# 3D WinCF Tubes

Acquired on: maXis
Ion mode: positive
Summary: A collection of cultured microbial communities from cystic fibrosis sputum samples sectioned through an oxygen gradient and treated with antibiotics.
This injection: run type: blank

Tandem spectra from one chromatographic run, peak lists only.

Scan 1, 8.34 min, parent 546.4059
107.9609 (265), 109.0958 (325), 133.0812 (280), 135.0400 (260), 182.0743 (285), 253.1492 (275), 271.8391 (295), 277.1779 (340), 288.8925 (340), 313.1768 (270), 363.9370 (280), 416.1256 (385), 508.1757 (315), 546.4081 (999)

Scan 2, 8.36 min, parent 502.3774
118.0860 (95), 121.0597 (108), 149.1300 (118), 197.0731 (101), 201.0191 (110), 201.1234 (97), 209.1119 (99), 221.0255 (107), 221.1112 (110), 235.1705 (99), 253.1365 (120), 305.1539 (112), 441.3040 (116), 502.3830 (999)

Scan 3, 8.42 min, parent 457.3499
139.0661 (45), 151.1567 (53), 188.1461 (55), 189.0880 (54), 224.1635 (55), 259.2430 (58), 261.1284 (41), 271.1743 (50), 302.1370 (52), 331.2181 (55), 344.9828 (40), 400.9945 (49), 441.3461 (50), 457.3488 (999)

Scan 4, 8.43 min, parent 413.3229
104.1064 (87), 113.0682 (94), 119.0841 (156), 124.9934 (168), 167.0698 (75), 179.0346 (76), 179.0665 (79), 184.0717 (165), 217.1066 (83), 264.2678 (288), 274.1976 (76), 281.2570 (102), 345.9767 (76), 413.3234 (999)

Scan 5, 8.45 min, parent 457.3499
95.0760 (67), 137.1295 (129), 176.9527 (99), 178.0889 (95), 200.0677 (110), 205.1581 (85), 233.1114 (85), 264.1561 (90), 276.1233 (80), 298.1181 (87), 313.0419 (69), 314.0169 (99), 366.1438 (80), 457.3502 (999)

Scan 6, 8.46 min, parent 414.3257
84.0760 (242), 107.0889 (210), 149.1301 (274), 166.0538 (218), 177.1299 (218), 184.0694 (666), 196.1868 (230), 215.0173 (262), 216.0505 (214), 219.1735 (210), 249.2143 (218), 264.2693 (214), 300.2981 (210), 414.3258 (999)

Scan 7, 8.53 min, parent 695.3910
118.0839 (126), 119.0775 (138), 177.1298 (134), 184.0700 (124), 217.1797 (126), 244.9895 (140), 293.1143 (107), 313.1544 (117), 333.0947 (113), 361.1211 (111), 396.2793 (107), 421.2729 (136), 430.1630 (107), 695.3893 (999)

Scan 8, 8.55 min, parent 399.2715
81.0658 (125), 139.0338 (132), 139.0611 (80), 150.8096 (74), 153.0500 (999), 155.0551 (108), 170.1878 (88), 184.0669 (129), 219.1701 (72), 264.2633 (148), 269.1414 (80), 296.2909 (72), 335.1398 (72), 351.1719 (76)

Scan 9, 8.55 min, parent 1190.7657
337.2759 (124), 466.2508 (85), 516.4310 (73), 530.3215 (98), 534.3374 (999), 535.3407 (334), 536.3446 (113), 537.3348 (82), 599.4871 (94), 600.5032 (160), 602.5198 (80), 679.4132 (151), 680.4167 (155), 681.4214 (104)

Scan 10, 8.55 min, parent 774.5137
116.0704 (146), 118.0817 (201), 119.0925 (131), 153.0516 (155), 183.8783 (171), 184.0706 (999), 185.0717 (292), 203.1127 (144), 213.0451 (131), 245.2318 (131), 421.2599 (332), 422.2643 (155), 772.5292 (146), 772.6235 (190)

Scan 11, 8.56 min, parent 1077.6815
414.1039 (49), 415.3224 (49), 421.2545 (730), 421.3052 (59), 422.2593 (262), 459.3019 (52), 534.3278 (62), 605.9941 (53), 679.1743 (56), 679.4174 (999), 680.4192 (572), 681.4224 (97), 682.4230 (62), 713.3574 (53)

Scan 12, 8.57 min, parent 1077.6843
184.0673 (62), 216.9278 (59), 257.0990 (50), 392.0209 (51), 421.2519 (377), 422.2550 (166), 502.2910 (60), 531.2750 (60), 677.4637 (57), 679.4175 (999), 680.4210 (424), 681.4267 (154), 853.6701 (57), 986.3826 (58)
